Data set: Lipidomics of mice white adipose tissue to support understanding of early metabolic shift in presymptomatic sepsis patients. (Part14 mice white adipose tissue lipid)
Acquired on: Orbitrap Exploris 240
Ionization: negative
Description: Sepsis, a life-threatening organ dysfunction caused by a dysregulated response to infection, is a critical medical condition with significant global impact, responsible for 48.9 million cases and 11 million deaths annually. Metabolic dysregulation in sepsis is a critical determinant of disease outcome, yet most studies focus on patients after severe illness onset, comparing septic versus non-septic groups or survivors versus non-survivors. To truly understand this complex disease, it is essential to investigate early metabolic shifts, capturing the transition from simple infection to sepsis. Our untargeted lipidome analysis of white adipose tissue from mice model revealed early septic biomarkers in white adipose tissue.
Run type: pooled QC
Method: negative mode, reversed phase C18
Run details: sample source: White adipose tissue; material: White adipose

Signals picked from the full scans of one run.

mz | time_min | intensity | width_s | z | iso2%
507.121 | 8.13 | 6.1e6 | 7 | 1 | -
802.560 | 8.17 | 7.2e6 | 9 | 1 | -
653.086 | 8.18 | 4.3e6 | 7 | 1 | 39
743.139 | 8.19 | 4.7e8 | 9 | 1 | 58
833.189 | 8.19 | 5.0e7 | 10 | 1 | 71
815.178 | 8.19 | 1.3e7 | 9 | 1 | 67
789.144 | 8.20 | 3.9e7 | 8 | 1 | 58
947.181 | 8.20 | 9.1e6 | 14 | 1 | -
764.523 | 8.21 | 3.9e6 | 10 | 1 | 12
797.603 | 8.23 | 5.6e6 | 10 | 1 | 16
869.165 | 8.24 | 1.3e7 | 11 | 1 | 99
896.186 | 8.24 | 4.7e6 | 10 | 1 | 79
932.105 | 8.26 | 9.7e6 | 8 | 1 | 59
924.076 | 8.26 | 7.6e6 | 8 | 1 | 43
923.078 | 8.26 | 6.6e6 | 8 | - | -
903.152 | 8.26 | 6.0e6 | 8 | 1 | 69
872.163 | 8.27 | 7.6e6 | 11 | 1 | -
922.076 | 8.27 | 7.0e6 | 8 | - | -
949.180 | 8.27 | 6.8e6 | 14 | - | -
714.508 | 8.29 | 4.4e6 | 9 | 1 | 14
567.088 | 8.31 | 1.4e7 | 9 | 1 | 34
521.083 | 8.31 | 8.1e6 | 9 | 1 | 33
950.181 | 8.31 | 3.8e6 | 14 | - | -
667.141 | 8.35 | 1.5e7 | 8 | 1 | 48
746.512 | 8.37 | 9.9e6 | 9 | 1 | 14
893.155 | 8.42 | 1.0e7 | 10 | 1 | 76
740.523 | 8.57 | 5.3e6 | 10 | 1 | 12
1085.128 | 9.01 | 1.0e7 | 11 | 1 | 105
722.513 | 9.08 | 1.5e7 | 10 | 1 | 11
1025.157 | 9.09 | 4.2e6 | 14 | 1 | 107
817.158 | 9.10 | 2.1e7 | 9 | 1 | 69
727.107 | 9.10 | 9.3e6 | 9 | 1 | 58
907.207 | 9.10 | 5.9e6 | 9 | 1 | 78
1021.199 | 9.10 | 4.5e6 | 11 | 1 | 79
1006.124 | 9.14 | 6.9e6 | 8 | 1 | 84
998.094 | 9.14 | 4.3e6 | 8 | 1 | 46
996.094 | 9.14 | 3.9e6 | 8 | 1 | -
778.560 | 9.27 | 5.6e6 | 11 | 1 | 13
1085.128 | 9.53 | 6.4e6 | 9 | 1 | 107
961.212 | 9.56 | 6.6e6 | 14 | 1 | 65
